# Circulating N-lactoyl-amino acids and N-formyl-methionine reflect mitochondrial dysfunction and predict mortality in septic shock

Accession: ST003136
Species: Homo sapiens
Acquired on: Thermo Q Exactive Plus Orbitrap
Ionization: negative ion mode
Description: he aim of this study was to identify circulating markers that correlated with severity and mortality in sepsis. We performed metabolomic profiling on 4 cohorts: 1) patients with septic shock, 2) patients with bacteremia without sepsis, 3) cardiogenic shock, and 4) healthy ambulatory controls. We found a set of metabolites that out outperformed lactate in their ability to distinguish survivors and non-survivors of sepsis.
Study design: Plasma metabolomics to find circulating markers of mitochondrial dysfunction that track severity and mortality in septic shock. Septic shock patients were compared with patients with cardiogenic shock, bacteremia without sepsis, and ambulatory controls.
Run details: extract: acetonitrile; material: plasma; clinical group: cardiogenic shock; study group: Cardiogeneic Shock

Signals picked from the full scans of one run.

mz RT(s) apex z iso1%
609.962 332 3.3e5 - -
410.998 332 3.2e5 - -
170.033 332 3.1e5 - -
289.003 332 2.9e5 - -
416.006 332 2.9e5 - -
675.903 332 2.8e5 - -
319.041 332 2.8e5 - -
93.055 332 2.7e5 - -
147.017 332 2.5e5 - -
326.940 332 2.4e5 - -
237.953 332 2.4e5 - -
612.972 332 2.4e5 - -
92.048 332 2.3e5 - -
172.002 332 2.3e5 - -
119.045 332 2.2e5 - -
187.997 332 2.2e5 - -
620.870 332 2.1e5 - -
535.915 332 2.0e5 - -
419.017 332 1.9e5 - -
89.038 332 1.8e5 - -
718.849 332 1.8e5 - -
344.969 332 1.8e5 - -
508.975 332 1.7e5 - -
776.890 332 1.7e5 - -
144.007 332 1.7e5 - -
323.930 332 1.6e5 - -
260.065 332 1.6e5 - -
134.944 332 1.6e5 - -
257.055 332 1.5e5 - -
244.994 332 1.5e5 - -
313.022 332 1.5e5 - -
680.913 332 1.5e5 - -
202.080 332 1.4e5 - -
442.947 332 1.4e5 - -
677.904 332 1.3e5 - -
715.839 332 1.3e5 - -
293.919 332 1.3e5 - -
617.862 332 1.2e5 - -
122.960 332 1.2e5 - -
773.880 332 1.2e5 - -
241.984 332 1.2e5 - -
540.924 332 1.2e5 - -
190.025 332 1.2e5 - -
222.048 332 1.2e5 - -
816.825 332 1.1e5 - -
435.905 332 9.8e4 - -
421.907 332 9.7e4 - -
522.894 332 9.7e4 - -
636.903 332 9.7e4 - -
375.010 332 9.6e4 - -
486.956 332 9.0e4 - -
139.000 332 8.7e4 - -
537.914 332 8.2e4 - -
391.897 332 8.0e4 - -
519.884 332 7.1e4 - -
157.002 333 4.8e5 - -
514.996 333 4.1e5 - -
437.938 333 3.9e5 - -
257.066 333 3.6e5 - -
191.007 333 3.3e5 - -
156.978 333 3.0e5 - -
88.044 333 2.4e5 - -
424.917 333 1.9e5 - -
219.038 333 1.7e5 - -
257.970 333 1.5e5 - -
454.900 333 1.5e5 - -
484.939 333 1.4e5 - -
341.959 333 1.2e5 - -
159.998 333 1.1e5 - -
187.014 333 1.0e5 - -
205.091 333 9.0e4 - -
622.869 333 8.5e4 - -
213.961 333 7.8e4 - -
141.955 333 7.0e4 - -
258.964 333 6.9e4 - -
134.047 333 6.9e4 - -
489.873 333 4.9e4 - -
260.076 334 5.1e5 - -
423.994 334 2.6e5 - -
263.095 334 2.6e5 - -
260.085 334 2.4e5 - -
157.018 334 2.4e5 - -
156.962 334 2.3e5 - -
168.078 334 2.3e5 - -
326.017 334 2.1e5 - -
160.993 334 1.8e5 - -
329.035 334 1.5e5 - -
516.994 334 9.4e4 - -
171.037 334 8.7e4 - -
265.995 334 8.5e4 - -
211.075 334 5.8e4 - -
296.919 334 5.2e4 - -
248.000 336 2.8e5 - -
214.956 336 1.6e5 - -
168.018 336 1.6e5 - -
266.055 336 1.3e5 - -
157.009 336 1.2e5 - -
97.965 336 6.7e4 - -
840.755 336 5.0e4 - -
256.237 336 4.9e4 - -
296.901 337 4.1e5 - -
201.125 337 3.4e5 - -
139.994 337 1.5e5 - -
265.075 337 8.6e4 - -
546.824 337 7.7e4 - -
100.031 337 6.5e4 - -
268.104 338 5.7e5 - -
179.038 338 5.7e5 - -
277.134 338 4.8e5 - -
115.051 338 4.4e5 - -
274.124 338 3.2e5 - -
205.083 338 1.9e5 - -
286.061 338 1.8e5 - -
411.983 338 1.5e5 - -
214.024 338 1.0e5 - -
293.176 338 5.0e4 - -
327.153 339 4.7e5 - -
155.046 339 3.3e5 - -
350.870 339 2.4e5 - -
279.156 339 1.8e5 - -
196.926 339 1.7e5 - -
296.883 339 1.5e5 - -
314.005 339 1.4e5 - -
352.868 339 1.1e5 - -
199.013 339 9.5e4 - -
330.087 339 6.7e4 - -
129.092 339 6.0e4 - -
264.073 339 5.9e4 - -
244.059 339 5.5e4 - -
450.845 339 5.1e4 - -
150.023 340 7.5e5 - -
156.007 340 7.2e5 - -
218.007 340 6.3e5 - -
199.002 340 6.1e5 - -
174.017 340 5.7e5 - -
252.893 340 4.8e5 - -
318.096 340 4.5e5 - -
236.861 340 4.3e5 - -
116.960 340 4.3e5 - -
212.160 340 2.5e5 - -
203.104 340 2.5e5 - -
253.984 340 2.3e5 - -
197.034 340 2.1e5 - -
303.131 340 2.1e5 - -
160.949 340 2.1e5 - -
95.986 340 1.8e5 - -
394.860 340 1.1e5 - -
72.970 340 1.0e5 - -
254.891 340 9.9e4 - -
238.860 340 9.8e4 - -
127.015 340 6.1e4 - -
148.041 340 5.1e4 - -
73.030 341 5.6e5 - -
94.981 341 4.7e5 - -
117.019 341 4.3e5 - -
105.020 341 2.9e5 - -
129.019 341 1.5e5 - -
99.046 341 9.0e4 - -
76.970 341 7.5e4 - -
132.067 343 5.5e5 - -
336.972 343 4.5e5 - -
294.961 343 3.1e5 - -
215.033 343 3.1e5 - -
91.030 343 1.8e5 - -
172.958 343 1.6e5 - -
283.265 343 6.5e4 - -
179.038 344 5.8e5 - -
196.984 344 5.5e5 - -
239.078 344 3.8e5 - -
426.962 344 2.8e5 - -
116.024 344 1.6e5 - -
92.026 344 8.3e4 - -
442.993 345 6.0e5 - -
282.057 345 6.0e5 - -
590.968 345 4.6e5 - -
446.063 345 4.1e5 - -
364.061 345 3.8e5 - -
196.021 345 2.9e5 - -
528.067 345 2.9e5 - -
362.033 345 2.4e5 - -
416.053 345 2.1e5 - -
582.981 345 2.0e5 - -
664.983 345 2.0e5 - -
442.030 345 1.8e5 - -
731.013 346 7.7e5 - -
82.003 346 7.7e5 - -
141.004 346 5.7e5 - -
648.047 346 4.7e5 - -
730.050 346 3.7e5 - -
672.972 346 3.5e5 - -
524.996 346 3.3e5 - -
813.017 346 3.3e5 - -
732.057 346 2.7e5 - -
836.977 346 2.6e5 - -
754.974 346 2.5e5 - -
360.027 346 2.2e5 - -
444.037 346 2.0e5 - -
717.966 346 1.7e5 - -
337.060 346 1.6e5 - -
650.054 347 5.5e5 - -
